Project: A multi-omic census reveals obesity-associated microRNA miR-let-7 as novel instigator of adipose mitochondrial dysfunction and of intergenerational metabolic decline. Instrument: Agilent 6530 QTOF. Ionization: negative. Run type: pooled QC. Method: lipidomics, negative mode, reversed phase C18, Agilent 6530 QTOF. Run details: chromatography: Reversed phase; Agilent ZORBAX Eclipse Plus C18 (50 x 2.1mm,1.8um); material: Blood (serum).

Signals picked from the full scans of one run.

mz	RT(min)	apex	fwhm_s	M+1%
1028.581	4.98	3.8e3	6	50
223.020	5.00	3.7e4	24	-
156.995	5.01	6.3e3	13	-
828.574	5.03	4.3e3	7	53
313.078	5.06	1.3e4	5	29
1454.874	5.07	7.4e3	4	78
980.580	5.08	7.1e3	4	57
760.588	5.08	4.3e3	7	48
913.579	5.09	1.3e4	5	60
898.578	5.11	3.5e4	7	54
974.565	5.11	3.9e3	7	53
738.507	5.12	6.6e3	6	50
876.596	5.12	4.7e3	6	58
792.539	5.12	5.4e3	9	43
1574.136	5.13	1.4e4	5	99
846.585	5.13	1.1e4	6	59
870.553	5.13	1.0e4	5	53
802.558	5.13	7.5e3	6	48
234.976	5.13	4.8e3	12	-
810.512	5.13	3.5e3	5	48
816.577	5.14	9.7e5	6	50
816.797	5.14	7.4e4	2	-
742.538	5.14	1.5e4	7	46
786.507	5.15	7.8e3	6	49
775.550	5.15	4.7e3	6	60
1598.136	5.18	6.9e3	5	103
864.576	5.19	3.7e5	6	54
870.576	5.19	9.0e3	4	-
918.548	5.19	4.1e3	6	54
766.538	5.20	9.9e3	6	51
1622.136	5.20	8.1e3	7	101
894.564	5.20	7.1e3	8	-
1646.136	5.20	5.0e3	5	97
804.572	5.20	4.9e3	9	44
826.560	5.20	4.5e3	7	50
840.577	5.21	5.8e5	6	53
946.578	5.21	1.1e4	9	57
789.612	5.22	5.1e3	7	-
339.326	5.22	4.6e3	13	-
922.579	5.24	2.0e4	8	57
913.581	5.28	6.0e3	7	-
845.596	5.29	4.7e3	2	-
842.589	5.31	1.6e5	17	-
714.507	5.32	3.4e4	6	45
365.341	5.32	7.9e3	6	-
796.511	5.32	5.5e3	5	44
792.574	5.34	3.5e4	6	47
874.575	5.34	4.1e3	9	-
890.591	5.35	3.6e4	7	56
972.594	5.35	3.7e3	7	59
846.532	5.36	4.3e3	3	-
762.507	5.36	2.0e5	5	46
866.591	5.36	1.1e5	7	52
844.513	5.37	2.5e4	2	-
614.535	5.37	9.0e3	6	47
552.498	5.37	4.2e3	12	47
738.507	5.38	8.2e4	6	46
820.513	5.38	1.2e4	5	52
948.594	5.38	1.0e4	9	54
554.514	5.38	5.2e3	6	35
843.594	5.41	7.7e4	13	32
924.593	5.41	1.6e4	13	54
655.421	5.41	4.5e3	5	46
582.509	5.42	4.5e3	6	39
1006.596	5.42	4.1e3	11	54
565.446	5.42	3.6e3	16	45
387.025	5.44	6.1e3	6	14
239.093	5.45	3.9e3	9	-
463.011	5.45	3.4e3	8	16
830.590	5.46	1.5e4	7	50
156.997	5.46	6.2e3	32	-
637.467	5.46	5.9e3	5	-
822.534	5.47	5.8e3	2	44
822.546	5.50	5.8e3	2	-
740.522	5.51	3.6e4	6	44
878.598	5.51	4.8e3	10	57
744.553	5.51	8.1e3	8	59
900.594	5.52	3.1e4	11	51
854.590	5.52	7.0e3	12	56
1578.167	5.52	6.9e3	6	92
848.591	5.52	6.6e3	7	49
870.539	5.52	6.0e3	4	-
794.552	5.52	3.8e3	11	-
818.592	5.53	4.7e5	8	49
788.522	5.53	5.5e4	5	52
804.577	5.53	4.2e3	7	59
872.563	5.54	5.5e3	6	57
824.577	5.54	4.8e3	7	-
764.523	5.55	1.1e5	6	46
846.527	5.56	1.3e4	7	52
976.581	5.56	3.8e3	12	-
850.596	5.60	4.1e3	11	53
313.079	5.61	6.5e3	6	30
826.596	5.61	9.5e3	7	52
982.596	5.61	6.6e3	13	59
726.588	5.61	5.1e3	6	-
786.609	5.62	4.7e3	6	55
239.058	5.63	6.3e3	6	-
239.091	5.63	5.3e3	10	-
353.341	5.63	4.1e3	10	-
